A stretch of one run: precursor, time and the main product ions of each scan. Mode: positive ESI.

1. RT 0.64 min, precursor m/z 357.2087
VS (> 50 %) at m/z 147.0758; 244.1272.
M (5–20 %) at m/z 84.0883; 130.0508; 131.0486; 146.0538; 183.1480; 185.1721; 229.1461; 237.0283.

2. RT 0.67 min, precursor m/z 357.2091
VS (> 50 %) at m/z 244.1301.
S (20–50 %) at m/z 147.0747.
M (5–20 %) at m/z 130.0502; 148.0632; 166.0392; 181.0922; 211.1108; 227.0953; 245.1255; 246.1342.

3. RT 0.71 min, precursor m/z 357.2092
VS (> 50 %) at m/z 244.1266.
S (20–50 %) at m/z 147.0759.
M (5–20 %) at m/z 86.0965; 130.0546; 181.1008; 211.0967; 228.0952; 229.1269; 245.1275; 250.0481.

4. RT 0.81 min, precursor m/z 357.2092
VS (> 50 %) at m/z 244.1275.
S (20–50 %) at m/z 147.0753.
M (5–20 %) at m/z 84.0439; 86.0993; 129.1076; 130.0508; 131.0558; 188.0803; 192.0069; 215.0975.

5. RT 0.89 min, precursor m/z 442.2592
VS (> 50 %) at m/z 230.1129.
M (5–20 %) at m/z 86.0953; 147.0742; 185.1650; 215.1402; 231.1160; 244.1328; 298.0771; 324.1320; 379.2063.

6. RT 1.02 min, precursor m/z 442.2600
VS (> 50 %) at m/z 230.1122.
S (20–50 %) at m/z 244.1307.
M (5–20 %) at m/z 147.0772; 169.1345; 173.1331; 184.1060; 202.0726; 213.0886; 231.1156; 245.1164.

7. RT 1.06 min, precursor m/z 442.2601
VS (> 50 %) at m/z 230.1123.
M (5–20 %) at m/z 70.0633; 86.0964; 87.0535; 133.0478; 185.1628; 213.0861; 215.1301; 231.1211; 244.1208.

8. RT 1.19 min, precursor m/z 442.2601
VS (> 50 %) at m/z 230.1133.
S (20–50 %) at m/z 185.1620.
M (5–20 %) at m/z 86.0988; 146.0632; 147.0587; 213.0857; 214.0979; 226.1640; 231.1091; 244.1373.

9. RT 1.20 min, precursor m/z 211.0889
VS (> 50 %) at m/z 168.0680; 196.0644.
S (20–50 %) at m/z 183.0941.
M (5–20 %) at m/z 70.0634; 98.0238; 167.0587; 168.9754; 169.0690; 184.0912; 197.0697.

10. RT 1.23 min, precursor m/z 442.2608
VS (> 50 %) at m/z 230.1112.
S (20–50 %) at m/z 213.0875.
M (5–20 %) at m/z 86.0928; 159.0825; 185.1592; 186.1616; 221.0362; 229.1495; 244.1252; 245.1271.

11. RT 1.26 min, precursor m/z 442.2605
VS (> 50 %) at m/z 230.1115.
S (20–50 %) at m/z 231.1160; 244.1283.
M (5–20 %) at m/z 70.0671; 86.0922; 185.1653; 188.0710; 213.0870; 214.0912; 215.1307.

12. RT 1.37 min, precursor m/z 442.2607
VS (> 50 %) at m/z 230.1145.
S (20–50 %) at m/z 213.0855; 244.1276.
M (5–20 %) at m/z 70.0696; 86.0960; 167.0342; 185.1714; 215.1441; 231.1205; 327.1641.

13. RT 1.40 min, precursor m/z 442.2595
VS (> 50 %) at m/z 230.1136.
M (5–20 %) at m/z 86.0957; 147.0787; 173.1308; 185.1631; 197.1317; 213.0969; 231.1145; 244.1316; 329.1557.

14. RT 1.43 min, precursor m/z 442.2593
VS (> 50 %) at m/z 230.1151.
M (5–20 %) at m/z 70.0655; 125.1051; 133.0593; 147.0770; 185.1610; 209.0916; 213.0897; 231.1093; 244.1301.

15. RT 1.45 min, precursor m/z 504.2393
VS (> 50 %) at m/z 244.1279.
M (5–20 %) at m/z 141.0993; 164.0328; 188.0715; 190.0786; 233.1246; 297.0220; 302.1079; 417.0851; 493.1409.

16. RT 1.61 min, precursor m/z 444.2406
VS (> 50 %) at m/z 244.1267.
S (20–50 %) at m/z 185.1629; 213.0890; 230.1146; 245.1373.
M (5–20 %) at m/z 86.0987; 147.0782; 227.0934; 231.1158; 235.0678.

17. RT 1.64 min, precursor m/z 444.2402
VS (> 50 %) at m/z 230.1111; 244.1308.
S (20–50 %) at m/z 70.0650; 147.0761; 213.0843.
M (5–20 %) at m/z 86.0929; 173.1263; 209.1097; 233.0683; 245.1407.

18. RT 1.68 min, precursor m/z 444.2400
VS (> 50 %) at m/z 230.1144; 244.1269.
S (20–50 %) at m/z 147.0764; 227.0994.
M (5–20 %) at m/z 130.0489; 173.1219; 185.1611; 213.0859; 231.1139; 233.0659.

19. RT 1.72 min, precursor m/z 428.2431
VS (> 50 %) at m/z 244.1278.
S (20–50 %) at m/z 147.0766; 245.1163.
M (5–20 %) at m/z 86.0931; 130.0551; 156.0267; 185.0854; 219.0797; 247.0735; 422.6888.

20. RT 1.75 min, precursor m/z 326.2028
VS (> 50 %) at m/z 213.1262.
S (20–50 %) at m/z 116.0688.
M (5–20 %) at m/z 70.0636; 71.0701; 140.0641; 192.1054; 211.1431; 214.1250; 215.1351; 219.0514.

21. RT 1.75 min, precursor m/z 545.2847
VS (> 50 %) at m/z 215.1388; 230.1134.
S (20–50 %) at m/z 231.1091; 316.1852.
M (5–20 %) at m/z 119.0770; 181.0869; 212.0986; 213.0882; 216.1381; 331.1556.

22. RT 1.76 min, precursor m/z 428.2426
VS (> 50 %) at m/z 244.1263.
S (20–50 %) at m/z 245.1273.
M (5–20 %) at m/z 86.0990; 147.0787; 157.1292; 217.1217; 227.0992; 229.1172; 230.1121; 412.2183.

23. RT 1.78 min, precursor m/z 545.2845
VS (> 50 %) at m/z 215.1382; 230.1123; 316.1855.
S (20–50 %) at m/z 195.0736; 331.1582.
M (5–20 %) at m/z 119.0827; 155.0807; 216.1387; 252.1026; 298.1682.

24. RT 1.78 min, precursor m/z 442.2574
VS (> 50 %) at m/z 230.1128.
S (20–50 %) at m/z 169.1316; 213.0877; 227.1055; 244.1291.
M (5–20 %) at m/z 116.0668; 185.1626; 197.1260; 229.1389; 233.0762.

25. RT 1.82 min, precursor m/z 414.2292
VS (> 50 %) at m/z 147.0757; 244.1305.
M (5–20 %) at m/z 86.0963; 116.0690; 130.0494; 213.1230; 227.1017; 245.1341.
W (≤ 5 %) at m/z 70.0661; 214.1291.

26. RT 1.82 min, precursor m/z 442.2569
VS (> 50 %) at m/z 230.1142; 244.1302.
S (20–50 %) at m/z 147.0766; 213.0870.
M (5–20 %) at m/z 169.1334; 185.0924; 197.1281; 212.1082; 227.1117; 229.1465.

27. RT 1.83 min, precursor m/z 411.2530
VS (> 50 %) at m/z 213.1204; 244.1291.
S (20–50 %) at m/z 147.0768.
M (5–20 %) at m/z 70.0648; 86.1006; 130.0470; 143.1192; 227.0958; 245.1233; 261.1313.

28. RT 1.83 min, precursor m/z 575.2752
VS (> 50 %) at m/z 217.1319; 428.2147.
S (20–50 %) at m/z 226.1187; 245.1292; 331.1631.
M (5–20 %) at m/z 120.0839; 216.0948; 244.1253; 314.1329; 429.2196.

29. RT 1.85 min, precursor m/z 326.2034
VS (> 50 %) at m/z 213.1207.
M (5–20 %) at m/z 70.0669; 86.0988; 116.0706; 183.1520; 214.1299; 229.1580; 278.1939.
W (≤ 5 %) at m/z 98.0620; 313.1307.

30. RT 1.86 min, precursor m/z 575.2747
VS (> 50 %) at m/z 428.2112.
S (20–50 %) at m/z 217.1277; 245.1274; 331.1607.
M (5–20 %) at m/z 70.0636; 120.0781; 198.1202; 226.1227; 230.1119; 342.1806.

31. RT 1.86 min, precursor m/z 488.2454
VS (> 50 %) at m/z 217.1348; 229.1493; 244.1271; 245.1268; 341.1848.
S (20–50 %) at m/z 147.0723; 182.0396; 227.1014; 324.1443; 342.1842.

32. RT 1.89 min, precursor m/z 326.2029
VS (> 50 %) at m/z 213.1219.
S (20–50 %) at m/z 116.0720; 183.1488; 214.1248.
M (5–20 %) at m/z 70.0654; 86.0991; 197.1283; 211.1483; 215.1369; 229.1573.

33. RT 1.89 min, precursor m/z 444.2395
VS (> 50 %) at m/z 244.1288.
S (20–50 %) at m/z 147.0764.
M (5–20 %) at m/z 130.0520; 173.1293; 227.1031; 230.1156; 231.0974; 245.1217.
W (≤ 5 %) at m/z 86.0952; 202.1185.

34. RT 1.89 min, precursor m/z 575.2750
VS (> 50 %) at m/z 217.1336; 331.1604; 428.2126.
S (20–50 %) at m/z 216.1011; 226.1205; 234.1062; 245.1298; 429.2147.
M (5–20 %) at m/z 120.0845; 198.1214.

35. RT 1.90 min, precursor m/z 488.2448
VS (> 50 %) at m/z 217.1319; 229.1533; 244.1284; 341.1853.
S (20–50 %) at m/z 120.0810; 182.0467; 245.1222.
M (5–20 %) at m/z 147.0730; 199.1751; 227.0990.

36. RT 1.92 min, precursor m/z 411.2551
VS (> 50 %) at m/z 213.1239.
M (5–20 %) at m/z 70.0671; 116.0712; 171.1498; 214.1239.
W (≤ 5 %) at m/z 199.1409.

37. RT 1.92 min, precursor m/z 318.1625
VS (> 50 %) at m/z 227.1167; 244.1664; 300.1676.
S (20–50 %) at m/z 147.1122; 153.1008; 255.1158.
M (5–20 %) at m/z 120.0807; 181.0969; 228.1117; 301.1711.

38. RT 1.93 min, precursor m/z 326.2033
VS (> 50 %) at m/z 213.1234.
S (20–50 %) at m/z 183.1484.
M (5–20 %) at m/z 70.0636; 86.0970; 116.0696; 214.1295; 229.1543.
W (≤ 5 %) at m/z 153.0712; 175.1209; 215.1412.

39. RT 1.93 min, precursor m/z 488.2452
VS (> 50 %) at m/z 217.1300; 244.1293; 341.1808.
S (20–50 %) at m/z 70.0690; 120.0823; 147.0768; 182.0457; 229.1542; 245.1281; 342.1787.

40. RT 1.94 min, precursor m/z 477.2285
VS (> 50 %) at m/z 229.1546.
S (20–50 %) at m/z 150.0536; 151.0595; 157.0920; 168.0641; 214.0518.
M (5–20 %) at m/z 221.1034; 230.1567; 249.0855; 342.1646.

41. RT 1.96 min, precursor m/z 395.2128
VS (> 50 %) at m/z 110.0723; 155.0928; 217.1189; 266.1251.
S (20–50 %) at m/z 249.0975.
M (5–20 %) at m/z 168.0906; 197.1257; 221.1150; 267.1302; 328.1365.

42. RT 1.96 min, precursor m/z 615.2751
VS (> 50 %) at m/z 247.1097.
M (5–20 %) at m/z 150.0601; 209.0933; 240.1327; 248.1158; 258.1089; 286.1353; 351.1609; 368.1514; 369.1720.

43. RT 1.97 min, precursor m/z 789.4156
VS (> 50 %) at m/z 266.1257; 314.1708.
S (20–50 %) at m/z 476.2649; 524.3096.
M (5–20 %) at m/z 155.0931; 217.1179; 249.0944; 250.0985; 315.1684; 789.4218.

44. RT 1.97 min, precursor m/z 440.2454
VS (> 50 %) at m/z 212.1017; 229.1561.
S (20–50 %) at m/z 167.0811; 183.1495; 196.0621; 211.1413.
M (5–20 %) at m/z 86.0931; 171.0729; 197.1311; 310.1389.

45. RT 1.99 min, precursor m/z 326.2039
VS (> 50 %) at m/z 213.1232.
S (20–50 %) at m/z 86.0958; 116.0712; 183.1481; 229.1546.
M (5–20 %) at m/z 70.0669; 184.1502; 185.1622; 214.1188; 322.1624.

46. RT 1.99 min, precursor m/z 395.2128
VS (> 50 %) at m/z 110.0717; 217.1202; 266.1313.
S (20–50 %) at m/z 155.0919; 199.1033.
M (5–20 %) at m/z 70.0668; 116.0708; 183.1510; 248.1068; 249.0974.

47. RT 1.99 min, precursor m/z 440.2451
VS (> 50 %) at m/z 212.1004.
S (20–50 %) at m/z 167.0835; 184.1061; 196.0604; 229.1557; 230.1157; 326.2004.
M (5–20 %) at m/z 195.0749; 211.1441; 327.1671.

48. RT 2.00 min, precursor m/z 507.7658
VS (> 50 %) at m/z 217.1184; 314.1714.
S (20–50 %) at m/z 155.0965; 213.1229; 237.1198; 328.1883; 342.6837; 345.1821; 363.1821; 474.2134.

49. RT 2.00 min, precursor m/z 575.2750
VS (> 50 %) at m/z 120.0796; 217.1273; 226.1216; 245.1254; 331.1609; 428.2081.
S (20–50 %) at m/z 198.1176; 213.1494; 216.1043; 429.2173.

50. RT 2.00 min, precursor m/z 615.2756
VS (> 50 %) at m/z 247.1089.
S (20–50 %) at m/z 244.1402.
M (5–20 %) at m/z 196.1106; 213.1160; 215.1353; 229.1532; 322.1738; 323.1730; 351.1567; 369.1667.

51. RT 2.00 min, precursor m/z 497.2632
VS (> 50 %) at m/z 230.1116.
S (20–50 %) at m/z 213.0875.
M (5–20 %) at m/z 127.0869; 155.0831; 171.0789; 183.1467; 187.1083; 227.1119; 324.1362; 437.0941.

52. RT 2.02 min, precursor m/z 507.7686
VS (> 50 %) at m/z 217.1182; 314.1693.
S (20–50 %) at m/z 110.0715; 155.0905; 266.1250; 345.1676; 363.1761; 474.2082.
M (5–20 %) at m/z 237.1137; 491.2359.

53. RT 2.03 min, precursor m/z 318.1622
VS (> 50 %) at m/z 300.1716.
S (20–50 %) at m/z 102.0888; 120.0827; 227.1173; 244.1665; 255.1187; 301.1634.
M (5–20 %) at m/z 70.0636; 147.1055; 228.1175.

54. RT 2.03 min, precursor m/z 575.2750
VS (> 50 %) at m/z 217.1309; 428.2114.
S (20–50 %) at m/z 120.0805; 226.1185; 245.1272; 331.1603; 429.2222.
M (5–20 %) at m/z 215.1389; 229.1494; 246.1271.

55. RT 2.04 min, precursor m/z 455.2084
VS (> 50 %) at m/z 215.1399.
M (5–20 %) at m/z 84.0441; 167.0824; 183.1461; 187.1027; 195.0737; 213.0912; 216.1402; 245.1136; 255.0988.

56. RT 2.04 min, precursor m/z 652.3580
VS (> 50 %) at m/z 314.1708.
S (20–50 %) at m/z 217.1173.
M (5–20 %) at m/z 180.1130; 208.1055; 226.1167; 315.1746; 321.1915; 322.1766; 339.2044; 634.3575.

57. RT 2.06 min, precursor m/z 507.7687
VS (> 50 %) at m/z 217.1150; 314.1709; 363.1802.
S (20–50 %) at m/z 110.0721; 155.0927; 208.1074; 266.1218; 345.1638; 346.1493; 474.2078.

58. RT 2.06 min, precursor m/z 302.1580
VS (> 50 %) at m/z 169.1324; 233.1297.
S (20–50 %) at m/z 70.0646; 136.0747; 227.1023; 244.1285.
M (5–20 %) at m/z 147.0721; 197.1249; 234.1317; 261.1215.

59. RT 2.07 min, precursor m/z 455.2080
VS (> 50 %) at m/z 215.1401.
S (20–50 %) at m/z 216.1389.
M (5–20 %) at m/z 70.0634; 167.0845; 169.1307; 209.0876; 211.1427; 213.0854; 241.0785; 268.8017.

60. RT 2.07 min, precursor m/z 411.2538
VS (> 50 %) at m/z 213.1233.
M (5–20 %) at m/z 116.0686; 136.0795; 169.1349; 171.1431; 199.1459; 214.1273; 229.1555; 298.1804; 321.1328.

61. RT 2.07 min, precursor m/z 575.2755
VS (> 50 %) at m/z 217.1315; 428.2118.
S (20–50 %) at m/z 120.0797; 215.1348; 226.1187; 245.1325; 331.1572.
M (5–20 %) at m/z 229.1516; 230.1106; 244.1293.

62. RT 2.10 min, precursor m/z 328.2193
VS (> 50 %) at m/z 229.1515.
S (20–50 %) at m/z 183.1485.
M (5–20 %) at m/z 70.0662; 86.0949; 116.0714; 208.1122; 213.1244; 215.1402; 230.1570; 322.1757.

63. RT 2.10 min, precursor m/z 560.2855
VS (> 50 %) at m/z 217.1184; 231.0979.
S (20–50 %) at m/z 203.1019.
M (5–20 %) at m/z 70.0645; 86.0951; 218.1207; 232.1020; 245.1152; 330.2053.
W (≤ 5 %) at m/z 140.0685.

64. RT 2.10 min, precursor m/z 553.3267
VS (> 50 %) at m/z 244.1290.
S (20–50 %) at m/z 211.1411.
M (5–20 %) at m/z 147.0746; 183.1478; 184.1080; 212.1051; 227.1017; 229.1556; 230.1145; 245.1278.

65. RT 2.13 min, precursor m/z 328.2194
VS (> 50 %) at m/z 215.1400; 229.1538.
S (20–50 %) at m/z 70.0645; 183.1467; 213.1275.
M (5–20 %) at m/z 86.0960; 116.0717; 184.1528; 203.0894; 230.1627.

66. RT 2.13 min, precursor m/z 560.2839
VS (> 50 %) at m/z 217.1172; 231.0972.
S (20–50 %) at m/z 203.1013; 245.1127.
M (5–20 %) at m/z 141.0760; 169.0949; 218.1220; 232.1031; 330.1951; 360.1985.

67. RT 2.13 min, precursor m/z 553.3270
VS (> 50 %) at m/z 244.1299.
S (20–50 %) at m/z 211.1441.
M (5–20 %) at m/z 147.0776; 183.1493; 212.1072; 227.1038; 245.1264; 343.1955; 553.3317.
W (≤ 5 %) at m/z 310.2121.

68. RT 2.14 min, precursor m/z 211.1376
VS (> 50 %) at m/z 168.0684; 197.0691.
S (20–50 %) at m/z 183.0919; 196.0604.
M (5–20 %) at m/z 152.0478; 169.0704; 179.0597; 181.0751; 182.0859; 184.0972.

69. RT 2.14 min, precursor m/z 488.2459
VS (> 50 %) at m/z 217.1330; 245.1192; 341.1782.
S (20–50 %) at m/z 70.0658; 120.0793; 244.1288.
M (5–20 %) at m/z 195.1060; 218.1339; 261.1245; 342.1852.

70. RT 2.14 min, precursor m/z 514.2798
VS (> 50 %) at m/z 284.1247; 415.2191.
S (20–50 %) at m/z 155.0833; 169.1291; 187.0810; 197.1277; 229.1529; 256.1309; 285.1288.
M (5–20 %) at m/z 318.1679.

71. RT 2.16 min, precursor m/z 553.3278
VS (> 50 %) at m/z 244.1299.
S (20–50 %) at m/z 211.1425.
M (5–20 %) at m/z 147.0759; 183.1485; 245.1317.
W (≤ 5 %) at m/z 227.1012; 310.2090.

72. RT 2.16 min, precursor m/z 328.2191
VS (> 50 %) at m/z 215.1379.
S (20–50 %) at m/z 229.1535.
M (5–20 %) at m/z 70.0668; 72.0822; 86.0948; 118.0845; 183.1460; 216.1388; 230.1600.
W (≤ 5 %) at m/z 116.0725.

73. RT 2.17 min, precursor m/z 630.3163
VS (> 50 %) at m/z 244.1288.
M (5–20 %) at m/z 147.0757; 245.1316; 391.1966.
W (≤ 5 %) at m/z 120.0808; 240.1348; 246.1360; 369.1912; 387.2014.

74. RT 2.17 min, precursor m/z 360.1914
VS (> 50 %) at m/z 229.1537.
M (5–20 %) at m/z 70.0636; 104.0522; 153.1016; 183.1413; 209.0513; 217.1270; 245.1402; 247.1108; 263.1414.

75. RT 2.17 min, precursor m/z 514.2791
VS (> 50 %) at m/z 284.1244; 415.2185.
S (20–50 %) at m/z 155.0824; 169.1322; 197.1293; 243.1366; 318.1666; 416.2236.
M (5–20 %) at m/z 254.1504; 302.1359.

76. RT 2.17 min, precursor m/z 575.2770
VS (> 50 %) at m/z 217.1280; 428.2107.
S (20–50 %) at m/z 198.1220; 226.1145; 234.1097; 245.1268; 304.1977; 331.1609; 429.2175; 530.2775.

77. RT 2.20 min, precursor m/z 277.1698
VS (> 50 %) at m/z 70.0641; 169.1317; 183.1483; 211.1394.
S (20–50 %) at m/z 86.0969; 184.1511; 244.1282; 264.2054.
M (5–20 %) at m/z 130.0477; 227.1014.

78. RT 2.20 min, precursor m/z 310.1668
VS (> 50 %) at m/z 147.1115; 217.1316; 244.1644.
S (20–50 %) at m/z 70.0639; 120.0805.
M (5–20 %) at m/z 84.0803; 104.0532; 209.1268; 245.1599; 300.1672.

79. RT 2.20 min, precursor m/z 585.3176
VS (> 50 %) at m/z 183.1492; 226.1191; 472.2388.
S (20–50 %) at m/z 118.0869; 198.1261; 211.1446; 339.2015; 355.1562; 357.1736.
M (5–20 %) at m/z 469.2367.

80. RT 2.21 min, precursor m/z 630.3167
VS (> 50 %) at m/z 244.1284.
M (5–20 %) at m/z 129.1010; 217.1115; 245.1311; 314.1644; 329.1816; 369.1982; 391.1983; 415.2094; 630.3239.

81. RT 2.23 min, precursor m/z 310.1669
VS (> 50 %) at m/z 120.0805; 217.1329; 244.1636.
S (20–50 %) at m/z 70.0662; 84.0825; 130.0840; 147.1109; 226.1553; 300.1754.
M (5–20 %) at m/z 245.1587.

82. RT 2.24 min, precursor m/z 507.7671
VS (> 50 %) at m/z 217.1192.
S (20–50 %) at m/z 314.1726; 363.1754; 474.2137.
M (5–20 %) at m/z 155.0944; 249.0935; 266.1279; 311.2164; 328.1743; 346.1511.

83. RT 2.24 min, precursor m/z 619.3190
VS (> 50 %) at m/z 244.1648.
S (20–50 %) at m/z 147.1128; 229.1039; 376.1675; 619.3179.
M (5–20 %) at m/z 197.1294; 215.1352; 217.1256; 391.2247; 488.2702.

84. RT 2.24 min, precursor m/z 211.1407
VS (> 50 %) at m/z 197.0708.
S (20–50 %) at m/z 86.0927; 154.0730; 168.0642; 183.0944; 196.0599.
M (5–20 %) at m/z 138.1215; 155.1514; 169.0717; 179.0588.

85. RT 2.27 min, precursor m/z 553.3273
VS (> 50 %) at m/z 244.1293.
S (20–50 %) at m/z 211.1450.
M (5–20 %) at m/z 183.1492; 213.1228; 227.1028; 229.1506; 245.1213; 310.2168; 325.1840; 440.2471.

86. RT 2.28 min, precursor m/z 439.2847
VS (> 50 %) at m/z 183.1485; 229.1534; 326.2089.
S (20–50 %) at m/z 211.1433; 213.1248.
M (5–20 %) at m/z 70.0658; 86.0976; 116.0734; 230.1467; 327.2131.

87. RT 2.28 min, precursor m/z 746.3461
VS (> 50 %) at m/z 244.1656.
S (20–50 %) at m/z 217.1278; 259.0758; 746.3565.
M (5–20 %) at m/z 211.1524; 226.1528; 245.1662; 376.1586; 475.2082; 683.3672.

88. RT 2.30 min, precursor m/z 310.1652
VS (> 50 %) at m/z 244.1638.
S (20–50 %) at m/z 84.0824; 120.0813; 147.1113; 217.1325.
M (5–20 %) at m/z 70.0652; 130.0861; 226.1553; 245.1690; 300.1661.

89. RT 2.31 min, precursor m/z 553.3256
VS (> 50 %) at m/z 244.1294.
S (20–50 %) at m/z 211.1450; 229.1514.
M (5–20 %) at m/z 147.0774; 212.1035; 213.1119; 245.1201; 309.1500; 325.1858; 440.2532.

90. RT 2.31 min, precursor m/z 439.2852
VS (> 50 %) at m/z 183.1493; 211.1428; 229.1536; 326.2064.
M (5–20 %) at m/z 98.0557; 181.1351; 201.1500; 213.1261; 324.2278; 327.2092.

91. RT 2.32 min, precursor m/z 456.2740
VS (> 50 %) at m/z 226.1187; 242.1478; 243.1344; 357.2122.
S (20–50 %) at m/z 169.1307; 197.1317; 198.1230; 340.1837.
M (5–20 %) at m/z 263.1359; 358.2092.

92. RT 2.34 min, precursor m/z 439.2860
VS (> 50 %) at m/z 183.1477; 211.1446; 229.1562; 326.2102.
M (5–20 %) at m/z 86.0930; 184.1520; 195.1140; 213.1247; 217.1175; 327.2089.

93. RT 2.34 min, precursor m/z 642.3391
VS (> 50 %) at m/z 226.1175; 472.2387.
S (20–50 %) at m/z 198.1235; 355.1566; 473.2427.
M (5–20 %) at m/z 183.1134; 185.1633; 312.1483; 454.2290; 455.2248.

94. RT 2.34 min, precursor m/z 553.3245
VS (> 50 %) at m/z 211.1439; 229.1559; 244.1292.
S (20–50 %) at m/z 183.1462; 212.1021; 230.1207; 309.1450; 325.1852; 440.2475.
M (5–20 %) at m/z 343.1929.

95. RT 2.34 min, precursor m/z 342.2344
VS (> 50 %) at m/z 229.1531.
M (5–20 %) at m/z 70.0647; 86.0953; 115.9950; 183.1521; 187.1113; 216.0428; 226.0975; 230.1545; 298.0997.

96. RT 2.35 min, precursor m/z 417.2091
VS (> 50 %) at m/z 155.0805.
S (20–50 %) at m/z 120.0821; 127.0873.
M (5–20 %) at m/z 70.0689; 116.0727; 156.0831; 216.1194; 217.1311; 244.1636.
W (≤ 5 %) at m/z 123.1169.

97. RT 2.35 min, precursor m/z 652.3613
VS (> 50 %) at m/z 314.1701.
S (20–50 %) at m/z 217.1197; 244.1279.
M (5–20 %) at m/z 197.1310; 208.1063; 226.1193; 322.1787; 323.1699; 339.1969; 652.3685.

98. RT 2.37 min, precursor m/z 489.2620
VS (> 50 %) at m/z 183.1490; 211.1427; 233.1274; 261.1232.
S (20–50 %) at m/z 116.0715; 136.0758; 234.1312; 263.1392; 279.1353.
M (5–20 %) at m/z 212.1441.

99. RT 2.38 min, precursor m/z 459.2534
VS (> 50 %) at m/z 169.1340; 263.1369; 360.1926.
S (20–50 %) at m/z 195.1094; 197.1284; 229.1530; 243.1331; 361.1888.
M (5–20 %) at m/z 198.1306; 226.1199.

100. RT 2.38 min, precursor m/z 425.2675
VS (> 50 %) at m/z 183.1494; 211.1427.
S (20–50 %) at m/z 169.1328; 197.1291; 215.1380.
M (5–20 %) at m/z 70.0660; 98.0619; 184.1519; 212.1479; 310.2094.

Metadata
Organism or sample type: Pseudomonas aeruginosa
MS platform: microTOF LC
Extract: ethyl acetate/methanol
Genotype: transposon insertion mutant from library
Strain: PA14
Data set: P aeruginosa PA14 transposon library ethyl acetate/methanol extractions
